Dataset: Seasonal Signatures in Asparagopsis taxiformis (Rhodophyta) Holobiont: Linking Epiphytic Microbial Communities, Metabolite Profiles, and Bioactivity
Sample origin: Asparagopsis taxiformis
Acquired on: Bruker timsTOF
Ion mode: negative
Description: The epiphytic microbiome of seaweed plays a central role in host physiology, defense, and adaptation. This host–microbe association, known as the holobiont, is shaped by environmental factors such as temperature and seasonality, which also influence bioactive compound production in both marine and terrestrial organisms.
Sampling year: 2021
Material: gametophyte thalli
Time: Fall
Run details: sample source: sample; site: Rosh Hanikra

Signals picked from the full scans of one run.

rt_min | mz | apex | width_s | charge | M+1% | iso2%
9.24 | 118.9264 | 1.3e3 | 19 | - | - | -
9.27 | 503.3159 | 3.3e3 | 10 | - | - | -
9.27 | 926.7940 | 2.6e3 | 8 | - | - | -
9.27 | 409.4046 | 2.6e3 | 60 | - | - | -
9.27 | 458.8937 | 1.4e3 | 14 | - | - | -
9.27 | 892.8138 | 1.3e3 | 7 | - | - | -
9.30 | 290.7756 | 2.8e3 | 23 | - | - | -
9.30 | 294.1792 | 1.1e3 | 11 | - | - | -
9.35 | 127.0014 | 1.9e3 | 45 | - | - | -
9.35 | 456.8969 | 1.2e3 | 10 | - | - | -
9.37 | 410.2662 | 2.8e3 | 60 | - | - | -
9.40 | 299.0270 | 2.7e3 | 11 | - | - | -
9.40 | 791.5436 | 1.4e3 | 31 | - | - | -
9.40 | 472.9096 | 1.3e3 | 6 | - | - | -
9.42 | 505.3314 | 2.2e3 | 12 | - | - | -
9.45 | 447.2372 | 2.7e3 | 52 | - | - | -
9.45 | 633.2656 | 2.3e3 | 7 | - | - | -
9.45 | 495.3173 | 2.3e3 | 34 | - | - | -
9.45 | 555.3898 | 1.6e3 | 6 | - | - | -
9.45 | 487.1920 | 1.5e3 | 43 | - | - | -
9.48 | 511.2599 | 1.3e3 | 16 | - | - | -
9.51 | 488.2573 | 1.9e3 | 7 | - | - | -
9.51 | 448.2424 | 1.5e3 | 13 | - | - | -
9.54 | 223.1343 | 3.1e3 | 11 | - | - | -
9.54 | 652.2858 | 2.6e3 | 11 | - | - | -
9.54 | 605.4778 | 1.7e3 | 17 | - | - | -
9.54 | 411.1687 | 1.5e3 | 18 | - | - | -
9.57 | 470.9682 | 3.3e3 | 13 | - | - | -
9.57 | 720.2939 | 2.6e3 | 11 | - | - | -
9.57 | 708.4062 | 2.2e3 | 49 | - | - | -
9.60 | 328.2856 | 2.9e3 | 11 | - | - | -
9.60 | 345.2827 | 1.5e3 | 9 | - | - | -
9.63 | 653.4285 | 1.9e3 | 29 | - | - | -
9.63 | 475.3207 | 1.9e3 | 7 | - | - | -
9.67 | 645.4736 | 2.1e3 | 7 | - | - | -
9.67 | 421.2810 | 1.8e3 | 110 | - | - | -
9.67 | 316.7395 | 1.8e3 | 44 | - | - | -
9.70 | 625.5589 | 3.3e3 | 11 | - | - | -
9.70 | 626.5667 | 2.2e3 | 17 | - | - | -
9.70 | 435.2967 | 1.8e3 | 112 | - | - | -
9.70 | 471.2729 | 1.6e3 | 24 | - | - | -
9.70 | 228.8326 | 1.4e3 | 31 | - | - | -
9.76 | 782.8866 | 2.5e3 | 8 | - | - | -
9.76 | 563.2480 | 1.8e3 | 53 | - | - | -
9.76 | 381.3729 | 1.4e3 | 11 | - | - | -
9.79 | 677.2801 | 2.1e3 | 16 | - | - | -
9.79 | 456.2699 | 1.2e3 | 8 | - | - | -
9.79 | 311.2957 | 1.2e3 | 13 | - | - | -
9.79 | 730.6271 | 1.2e3 | 19 | - | - | -
9.82 | 666.3018 | 2.8e3 | 20 | - | - | -
9.82 | 345.0153 | 2.6e3 | 11 | - | - | -
9.82 | 305.0028 | 2.4e3 | 14 | - | - | -
9.82 | 536.2938 | 2.4e3 | 16 | - | - | -
9.82 | 678.2770 | 2.0e3 | 16 | - | - | -
9.82 | 652.2859 | 1.8e3 | 7 | - | - | -
9.85 | 448.2439 | 2.7e3 | 9 | - | - | -
9.85 | 468.2500 | 2.2e3 | 7 | - | - | -
9.85 | 697.6183 | 1.2e3 | 13 | - | - | -
9.88 | 285.1265 | 2.6e3 | 31 | - | - | -
9.88 | 878.6478 | 1.1e3 | 13 | - | - | -
9.91 | 523.3459 | 2.1e3 | 11 | - | - | -
9.97 | 334.7264 | 1.7e3 | 18 | - | - | -
9.97 | 332.7282 | 1.6e3 | 16 | - | - | -
9.97 | 903.6203 | 1.6e3 | 7 | - | - | -
10.06 | 935.5933 | 2.2e3 | 9 | - | - | -
10.06 | 423.4204 | 1.2e3 | 15 | - | - | -
10.09 | 239.0606 | 1.6e3 | 13 | - | - | -
10.12 | 326.2703 | 1.9e3 | 9 | - | - | -
10.12 | 687.5207 | 1.8e3 | 22 | - | - | -
10.12 | 367.3572 | 1.6e3 | 26 | - | - | -
10.16 | 456.8709 | 3.1e3 | 11 | 2 | 84 | -
10.16 | 481.3021 | 2.4e3 | 127 | - | - | -
10.19 | 734.3088 | 2.8e3 | 7 | - | - | -
10.22 | 335.2954 | 3.0e3 | 7 | - | - | -
10.25 | 466.3091 | 1.1e3 | 23 | - | - | -
10.31 | 902.6931 | 1.6e3 | 71 | - | - | -
10.34 | 892.6623 | 1.9e3 | 32 | - | - | -
10.34 | 236.1054 | 1.5e3 | 57 | - | - | -
10.34 | 856.6862 | 1.3e3 | 28 | - | - | -
10.37 | 405.0364 | 2.4e3 | 13 | - | - | -
10.37 | 665.5358 | 2.0e3 | 69 | - | - | -
10.37 | 916.7074 | 1.8e3 | 32 | - | - | -
10.37 | 819.3111 | 1.3e3 | 22 | - | - | -
10.37 | 347.2982 | 1.2e3 | 21 | - | - | -
10.41 | 509.4575 | 2.5e3 | 13 | - | - | -
10.41 | 678.2771 | 2.1e3 | 13 | - | - | -
10.41 | 517.2870 | 2.0e3 | 13 | - | - | -
10.41 | 556.3020 | 1.9e3 | 15 | - | - | -
10.41 | 367.2622 | 1.6e3 | 54 | - | - | -
10.44 | 681.4103 | 3.1e3 | 7 | - | - | -
10.44 | 677.2786 | 2.1e3 | 48 | - | - | -
10.44 | 411.1695 | 2.0e3 | 93 | - | - | -
10.47 | 818.3080 | 3.3e3 | 34 | - | - | -
10.50 | 789.5716 | 2.6e3 | 28 | - | - | -
10.53 | 975.6249 | 3.0e3 | 9 | - | - | -
10.53 | 735.4820 | 2.9e3 | 11 | - | - | -
10.53 | 555.2666 | 2.3e3 | 123 | 1 | 49 | -
10.53 | 605.4778 | 2.2e3 | 54 | - | - | -
10.53 | 597.4891 | 1.8e3 | 28 | - | - | -
10.53 | 606.4844 | 1.7e3 | 23 | - | - | -
10.53 | 775.5569 | 1.6e3 | 19 | - | - | -
10.56 | 570.5099 | 2.9e3 | 13 | - | - | -
10.56 | 611.4891 | 2.6e3 | 36 | - | - | -
10.56 | 662.3269 | 2.2e3 | 7 | - | - | -
10.56 | 750.3035 | 1.8e3 | 13 | - | - | -
10.59 | 591.4626 | 3.2e3 | 28 | 1 | 50 | -
10.59 | 669.4103 | 2.0e3 | 33 | - | - | -
10.59 | 228.8329 | 1.5e3 | 62 | - | - | -
10.59 | 601.3551 | 1.4e3 | 34 | - | - | -
10.59 | 489.3791 | 1.3e3 | 19 | - | - | -
10.59 | 523.3379 | 1.2e3 | 8 | - | - | -
10.62 | 665.4895 | 2.3e3 | 91 | - | - | -
10.62 | 332.2897 | 2.0e3 | 33 | - | - | -
10.62 | 277.1815 | 1.4e3 | 39 | - | - | -
10.62 | 132.9002 | 1.2e3 | 26 | - | - | -
10.66 | 431.3169 | 3.2e3 | 13 | - | - | -
10.66 | 411.2890 | 2.4e3 | 9 | - | - | -
10.66 | 695.4706 | 2.0e3 | 26 | - | - | -
10.66 | 710.2652 | 1.7e3 | 23 | - | - | -
10.66 | 725.4503 | 1.7e3 | 13 | - | - | -
10.69 | 598.4609 | 2.4e3 | 9 | - | - | -
10.69 | 585.3600 | 2.2e3 | 86 | - | - | -
10.69 | 294.1794 | 2.1e3 | 15 | - | - | -
10.69 | 345.2831 | 2.0e3 | 66 | - | - | -
10.69 | 549.4226 | 2.0e3 | 57 | - | - | -
10.69 | 729.4347 | 1.9e3 | 9 | - | - | -
10.69 | 475.3435 | 1.8e3 | 26 | - | - | -
10.69 | 653.5349 | 1.8e3 | 43 | - | - | -
10.69 | 591.4299 | 1.7e3 | 72 | - | - | -
10.69 | 325.1844 | 1.6e3 | 44 | - | - | -
10.69 | 722.4208 | 1.5e3 | 32 | - | - | -
10.69 | 489.3588 | 1.2e3 | 17 | - | - | -
10.72 | 141.0170 | 3.3e3 | 24 | - | - | -
10.72 | 485.2711 | 3.3e3 | 71 | 1 | 42 | 60
10.72 | 515.2814 | 3.1e3 | 66 | - | - | -
10.72 | 679.2755 | 2.1e3 | 78 | - | - | -
10.72 | 841.6036 | 1.4e3 | 17 | - | - | -
10.72 | 487.3651 | 1.2e3 | 26 | - | - | -
10.75 | 664.4895 | 3.3e3 | 95 | - | - | -
10.75 | 505.3322 | 3.3e3 | 9 | - | - | -
10.75 | 196.9019 | 2.2e3 | 59 | - | - | -
10.75 | 675.5207 | 1.8e3 | 75 | - | - | -
10.75 | 555.3098 | 1.6e3 | 58 | - | - | -
10.75 | 129.0558 | 1.5e3 | 58 | - | - | -
10.75 | 751.5378 | 1.4e3 | 9 | - | - | -
10.78 | 534.3037 | 3.2e3 | 8 | - | - | -
10.78 | 196.8429 | 3.0e3 | 42 | - | - | -
10.78 | 574.4836 | 2.9e3 | 8 | - | - | -
10.78 | 761.4987 | 2.8e3 | 9 | - | - | -
10.78 | 760.6200 | 2.3e3 | 64 | - | - | -
10.78 | 365.2184 | 2.3e3 | 60 | - | - | -
10.78 | 838.5429 | 2.1e3 | 23 | - | - | -
10.78 | 570.3303 | 1.9e3 | 55 | - | - | -
10.78 | 495.3199 | 1.8e3 | 21 | - | - | -
10.78 | 198.8400 | 1.8e3 | 43 | - | - | -
10.78 | 611.4535 | 1.8e3 | 15 | - | - | -
10.78 | 645.5133 | 1.7e3 | 55 | - | - | -
10.78 | 898.5629 | 1.7e3 | 21 | - | - | -
10.78 | 469.2872 | 1.5e3 | 48 | - | - | -
10.78 | 553.3120 | 1.4e3 | 53 | - | - | -
10.78 | 733.4351 | 1.4e3 | 36 | - | - | -
10.78 | 539.3919 | 1.2e3 | 13 | - | - | -
10.81 | 525.3106 | 3.0e3 | 82 | - | - | -
10.81 | 527.4469 | 2.5e3 | 54 | - | - | -
10.81 | 874.5137 | 2.5e3 | 38 | 1 | 55 | -
10.81 | 724.4557 | 2.4e3 | 91 | - | - | -
10.81 | 719.6103 | 2.4e3 | 13 | - | - | -
10.81 | 571.3271 | 2.3e3 | 49 | - | - | -
10.81 | 732.3287 | 2.2e3 | 23 | - | - | -
10.81 | 569.2824 | 2.0e3 | 37 | - | - | -
10.81 | 455.2715 | 1.7e3 | 44 | - | - | -
10.81 | 749.5428 | 1.4e3 | 37 | - | - | -
10.81 | 103.0037 | 1.4e3 | 25 | - | - | -
10.81 | 359.2619 | 1.1e3 | 17 | - | - | -
10.84 | 732.5917 | 3.3e3 | 17 | 1 | 62 | 43
10.84 | 717.4362 | 2.4e3 | 7 | - | - | -
10.84 | 669.6047 | 2.3e3 | 45 | - | - | -
10.84 | 237.0986 | 2.1e3 | 74 | - | - | -
10.84 | 723.4981 | 2.1e3 | 39 | - | - | -
10.84 | 718.8928 | 2.0e3 | 9 | - | - | -
10.84 | 174.0772 | 1.9e3 | 44 | - | - | -
10.84 | 511.2607 | 1.7e3 | 54 | - | - | -
10.84 | 765.5555 | 1.7e3 | 25 | - | - | -
10.84 | 433.2630 | 1.7e3 | 46 | - | - | -
10.84 | 719.7167 | 1.7e3 | 9 | - | - | -
10.84 | 718.9347 | 1.6e3 | 11 | - | - | -
10.84 | 718.9659 | 1.6e3 | 9 | - | - | -
10.84 | 468.2347 | 1.5e3 | 30 | - | - | -
10.84 | 719.9512 | 1.5e3 | 7 | - | - | -
10.84 | 612.3846 | 1.4e3 | 20 | - | - | -
10.84 | 279.8126 | 1.3e3 | 25 | - | - | -
10.88 | 299.0447 | 3.2e3 | 98 | - | - | -
10.88 | 773.6329 | 2.5e3 | 53 | 1 | 59 | -
10.88 | 1211.7536 | 2.5e3 | 11 | 1 | 75 | -
10.88 | 755.5284 | 2.4e3 | 45 | 1 | 57 | 62
10.88 | 425.1852 | 2.2e3 | 50 | - | - | -
10.88 | 719.4880 | 2.2e3 | 13 | 2 | 76 | -
10.88 | 144.9648 | 2.1e3 | 243 | - | - | -
10.88 | 121.0295 | 2.0e3 | 45 | - | - | -
10.88 | 742.6200 | 1.8e3 | 13 | - | - | -
10.88 | 625.3975 | 1.8e3 | 41 | - | - | -
10.88 | 719.0046 | 1.7e3 | 9 | - | - | -
10.88 | 717.5748 | 1.7e3 | 19 | - | - | -
10.88 | 220.1471 | 1.7e3 | 29 | - | - | -
10.88 | 718.5331 | 1.7e3 | 9 | 2 | 106 | -
10.88 | 884.5472 | 1.7e3 | 21 | - | - | -
10.88 | 562.4404 | 1.6e3 | 42 | - | - | -
10.88 | 517.2813 | 1.6e3 | 42 | - | - | -
10.88 | 671.2973 | 1.4e3 | 15 | - | - | -
10.88 | 719.9175 | 1.4e3 | 9 | - | - | -
10.88 | 678.2785 | 1.4e3 | 21 | - | - | -
10.88 | 671.3512 | 1.3e3 | 13 | - | - | -
10.88 | 977.4618 | 1.3e3 | 9 | - | - | -
10.88 | 171.1391 | 1.3e3 | 41 | - | - | -
10.88 | 606.4483 | 1.2e3 | 22 | - | - | -
10.88 | 806.5150 | 1.1e3 | 13 | - | - | -
10.91 | 357.3198 | 3.3e3 | 49 | - | - | -
10.91 | 731.4420 | 3.0e3 | 40 | 1 | 61 | -
10.91 | 443.1413 | 2.9e3 | 65 | - | - | -
10.91 | 721.4995 | 2.2e3 | 39 | - | - | -
10.91 | 647.3057 | 2.1e3 | 72 | - | - | -
10.91 | 755.4250 | 1.6e3 | 25 | - | - | -
10.91 | 804.5807 | 1.6e3 | 19 | - | - | -
10.91 | 419.3015 | 1.4e3 | 33 | - | - | -
10.91 | 657.3342 | 1.4e3 | 36 | - | - | -
10.91 | 866.5373 | 1.3e3 | 20 | - | - | -
10.91 | 692.5200 | 1.2e3 | 15 | - | - | -
10.91 | 842.4886 | 1.2e3 | 11 | - | - | -
10.94 | 611.3828 | 2.9e3 | 51 | - | - | -
10.94 | 845.6362 | 2.9e3 | 34 | 1 | 65 | -
10.94 | 537.3951 | 2.8e3 | 73 | - | - | -
10.94 | 794.5457 | 2.7e3 | 31 | - | - | -
10.94 | 491.3743 | 2.6e3 | 22 | - | - | -
10.94 | 725.4413 | 2.5e3 | 15 | - | - | -
10.94 | 421.1487 | 1.9e3 | 108 | - | - | -
10.94 | 670.6037 | 1.8e3 | 30 | - | - | -
10.94 | 171.1029 | 1.7e3 | 55 | - | - | -
10.94 | 554.3623 | 1.6e3 | 38 | - | - | -
10.94 | 526.3117 | 1.2e3 | 32 | - | - | -
10.97 | 466.0325 | 2.6e3 | 8 | - | - | -
10.97 | 383.1747 | 2.4e3 | 80 | - | - | -
10.97 | 605.4458 | 2.3e3 | 72 | - | - | -
10.97 | 531.3726 | 2.1e3 | 67 | - | - | -
10.97 | 893.4720 | 2.0e3 | 12 | - | - | -
10.97 | 452.0165 | 2.0e3 | 8 | - | - | -
11.00 | 788.6721 | 3.1e3 | 67 | - | - | -
11.00 | 367.1623 | 2.7e3 | 72 | - | - | -
11.00 | 311.1176 | 2.3e3 | 76 | - | - | -
11.00 | 614.3576 | 1.8e3 | 58 | - | - | -
11.00 | 683.3364 | 1.8e3 | 9 | - | - | -
11.03 | 523.3929 | 2.3e3 | 90 | - | - | -
11.03 | 253.0933 | 2.1e3 | 52 | - | - | -
11.03 | 691.5197 | 1.9e3 | 55 | - | - | -
11.06 | 187.8771 | 2.7e3 | 45 | - | - | -
11.06 | 363.1847 | 2.6e3 | 100 | - | - | -
11.06 | 651.5198 | 2.3e3 | 69 | - | - | -
11.06 | 290.7756 | 1.5e3 | 16 | - | - | -
11.06 | 123.9022 | 1.2e3 | 16 | - | - | -
11.06 | 145.0327 | 1.1e3 | 12 | - | - | -
11.09 | 170.8450 | 3.1e3 | 72 | - | - | -
11.09 | 833.6763 | 2.5e3 | 86 | - | - | -
11.09 | 756.5699 | 2.4e3 | 26 | - | - | -
11.09 | 510.2626 | 2.4e3 | 121 | - | - | -
11.09 | 973.3855 | 2.3e3 | 8 | - | - | -
11.09 | 100.9261 | 2.2e3 | 41 | - | - | -
11.09 | 873.5030 | 2.1e3 | 18 | - | - | -
11.09 | 599.2948 | 1.7e3 | 12 | - | - | -
11.09 | 779.5746 | 1.6e3 | 33 | - | - | -
11.09 | 239.0941 | 1.2e3 | 17 | - | - | -
11.11 | 163.0766 | 3.0e3 | 12 | - | - | -
11.11 | 983.4132 | 2.6e3 | 9 | - | - | -
11.11 | 115.9207 | 2.4e3 | 78 | - | - | -
11.11 | 975.3843 | 1.9e3 | 6 | - | - | -
11.11 | 637.5040 | 1.4e3 | 21 | - | - | -
11.14 | 127.0013 | 2.5e3 | 71 | - | - | -
11.14 | 709.4896 | 2.5e3 | 41 | - | - | -
11.14 | 735.5267 | 2.2e3 | 80 | 1 | 68 | -
11.14 | 232.9252 | 1.8e3 | 20 | - | - | -
11.16 | 665.5355 | 1.4e3 | 19 | - | - | -
11.19 | 759.6172 | 2.9e3 | 77 | - | - | -
11.19 | 719.5981 | 1.9e3 | 26 | - | - | -
11.19 | 626.5724 | 1.4e3 | 30 | - | - | -
11.21 | 818.5698 | 1.8e3 | 9 | - | - | -
11.21 | 236.1053 | 1.4e3 | 43 | - | - | -
11.23 | 807.5383 | 1.8e3 | 7 | - | - | -
11.23 | 682.6286 | 1.7e3 | 22 | - | - | -
11.23 | 379.3583 | 1.6e3 | 8 | - | - | -
11.23 | 798.5547 | 1.3e3 | 21 | - | - | -
11.26 | 709.4076 | 2.3e3 | 15 | - | - | -
11.29 | 221.1549 | 1.8e3 | 27 | - | - | -
11.29 | 101.9337 | 1.7e3 | 64 | - | - | -
11.29 | 666.3019 | 1.2e3 | 6 | - | - | -
11.31 | 536.2940 | 1.4e3 | 6 | - | - | -
11.34 | 405.0368 | 3.1e3 | 7 | - | - | -
11.34 | 391.0210 | 2.7e3 | 8 | - | - | -
11.34 | 556.3006 | 2.2e3 | 12 | - | - | -
11.34 | 332.2955 | 1.8e3 | 8 | - | - | -
11.34 | 305.0033 | 1.7e3 | 6 | - | - | -
11.41 | 226.8314 | 1.2e3 | 8 | - | - | -
11.45 | 674.2873 | 1.3e3 | 6 | - | - | -
11.47 | 720.2952 | 2.0e3 | 6 | - | - | -
11.48 | 973.3844 | 1.4e3 | 6 | - | - | -
11.54 | 997.4306 | 1.3e3 | 6 | - | - | -
11.56 | 316.8893 | 1.6e3 | 18 | - | - | -
11.58 | 176.9494 | 3.3e3 | 25 | - | - | -
11.58 | 234.9208 | 2.3e3 | 12 | - | - | -
11.58 | 374.8600 | 1.4e3 | 15 | - | - | -
11.60 | 376.8557 | 3.3e3 | 18 | - | - | -
11.62 | 239.9115 | 2.2e3 | 20 | - | - | -
11.62 | 184.8634 | 1.5e3 | 13 | - | - | -
11.64 | 174.8873 | 2.6e3 | 19 | - | - | -
11.64 | 174.9539 | 1.8e3 | 16 | - | - | -
11.64 | 380.8479 | 1.5e3 | 9 | - | - | -
11.66 | 298.8788 | 3.0e3 | 12 | - | - | -
11.66 | 100.9679 | 2.9e3 | 17 | - | - | -
11.66 | 156.9434 | 1.6e3 | 16 | - | - | -
11.68 | 378.8520 | 3.1e3 | 15 | - | - | -
11.68 | 382.8416 | 2.0e3 | 12 | - | - | -
11.68 | 418.8111 | 1.8e3 | 7 | - | - | -
11.68 | 279.8713 | 1.4e3 | 10 | - | - | -
11.68 | 511.1810 | 1.4e3 | 6 | - | - | -
11.70 | 416.8142 | 3.1e3 | 11 | - | - | -
11.70 | 300.8743 | 2.4e3 | 12 | - | - | -
11.70 | 436.8206 | 2.1e3 | 12 | - | - | -
11.70 | 356.8484 | 2.0e3 | 20 | - | - | -
11.70 | 384.8359 | 2.0e3 | 10 | - | - | -
11.72 | 132.9002 | 2.8e3 | 14 | - | - | -
11.72 | 216.8539 | 1.8e3 | 36 | - | - | -
11.74 | 137.8919 | 1.8e3 | 29 | - | - | -
11.79 | 354.8550 | 3.2e3 | 22 | - | - | -
11.79 | 274.8798 | 3.1e3 | 15 | - | - | -
11.86 | 134.9732 | 2.1e3 | 69 | - | - | -
11.90 | 180.9265 | 2.3e3 | 26 | - | - | -
11.90 | 248.8956 | 1.7e3 | 17 | - | - | -
11.92 | 429.2138 | 1.9e3 | 9 | - | - | -
11.94 | 116.9726 | 2.0e3 | 22 | - | - | -
11.94 | 288.8884 | 1.7e3 | 15 | - | - | -
11.96 | 498.8195 | 1.8e3 | 12 | - | - | -
11.96 | 188.9055 | 1.7e3 | 26 | - | - | -
11.96 | 120.9487 | 1.7e3 | 12 | - | - | -
11.98 | 458.8277 | 2.4e3 | 45 | - | - | -
12.03 | 237.8715 | 1.8e3 | 11 | - | - | -
12.07 | 390.8319 | 2.6e3 | 41 | - | - | -
12.07 | 160.8932 | 1.4e3 | 11 | - | - | -
12.07 | 159.8940 | 1.3e3 | 11 | - | - | -
12.09 | 456.8042 | 2.4e3 | 40 | - | - | -
12.09 | 192.9114 | 2.1e3 | 66 | - | - | -
12.09 | 238.8704 | 1.8e3 | 14 | - | - | -
12.09 | 840.6993 | 1.5e3 | 20 | - | - | -
12.09 | 234.8726 | 1.4e3 | 14 | - | - | -
12.11 | 310.8781 | 3.3e3 | 55 | - | - | -
12.11 | 350.8396 | 2.9e3 | 40 | - | - | -
12.11 | 522.8066 | 2.3e3 | 35 | - | - | -
12.11 | 628.7711 | 2.1e3 | 30 | - | - | -
12.11 | 162.8936 | 1.9e3 | 26 | - | - | -
12.11 | 734.7352 | 1.5e3 | 9 | - | - | -
12.11 | 556.7971 | 1.4e3 | 20 | - | - | -
12.13 | 375.8553 | 2.9e3 | 34 | - | - | -
12.13 | 240.8711 | 2.6e3 | 17 | - | - | -
12.13 | 428.8607 | 2.4e3 | 17 | - | - | -
12.13 | 593.8083 | 1.7e3 | 13 | - | - | -
12.13 | 746.7454 | 1.3e3 | 12 | - | - | -
12.15 | 534.8207 | 1.8e3 | 26 | - | - | -
12.15 | 673.7668 | 1.6e3 | 20 | - | - | -
12.15 | 468.8536 | 1.4e3 | 17 | - | - | -
12.16 | 640.7826 | 2.4e3 | 31 | - | - | -
12.16 | 166.9574 | 2.0e3 | 45 | - | - | -
12.16 | 381.8770 | 1.9e3 | 21 | - | - | -
12.16 | 620.7849 | 1.6e3 | 21 | - | - | -
12.16 | 335.9005 | 1.5e3 | 24 | - | - | -
12.16 | 573.8109 | 1.2e3 | 6 | - | - | -
12.18 | 665.7803 | 2.9e3 | 23 | - | - | -
12.18 | 322.8980 | 1.7e3 | 12 | - | - | -
12.18 | 496.7965 | 1.4e3 | 25 | - | - | -
12.20 | 416.8994 | 2.9e3 | 36 | - | - | -
12.20 | 632.7945 | 2.6e3 | 25 | - | - | -
12.20 | 685.7766 | 2.0e3 | 20 | - | - | -
12.20 | 373.8858 | 1.8e3 | 35 | - | - | -
12.20 | 355.8740 | 1.8e3 | 24 | - | - | -
12.20 | 414.8654 | 1.7e3 | 14 | - | - | -
12.20 | 652.7896 | 1.4e3 | 13 | - | - | -
12.20 | 738.7578 | 1.4e3 | 14 | - | - | -
12.20 | 693.7636 | 1.3e3 | 14 | - | - | -
12.20 | 758.7530 | 1.2e3 | 14 | - | - | -
12.22 | 579.8121 | 3.3e3 | 24 | - | - | -
12.22 | 178.9031 | 3.0e3 | 54 | - | - | -
12.22 | 540.8214 | 2.3e3 | 43 | - | - | -
12.22 | 580.8128 | 2.1e3 | 39 | - | - | -
12.22 | 216.9348 | 1.9e3 | 18 | - | - | -
12.22 | 361.8838 | 1.7e3 | 13 | - | - | -
12.22 | 646.7874 | 1.6e3 | 19 | - | - | -
12.22 | 587.7996 | 1.5e3 | 18 | - | - | -
12.22 | 626.7926 | 1.5e3 | 18 | - | - | -
12.22 | 726.7495 | 1.2e3 | 11 | - | - | -
12.23 | 559.8154 | 2.8e3 | 26 | - | - | -
12.23 | 562.8002 | 2.1e3 | 37 | - | - | -
12.23 | 482.8712 | 1.8e3 | 32 | - | - | -
12.23 | 362.8910 | 1.6e3 | 17 | - | - | -
12.23 | 564.7925 | 1.6e3 | 42 | - | - | -
12.23 | 142.9963 | 1.4e3 | 30 | - | - | -
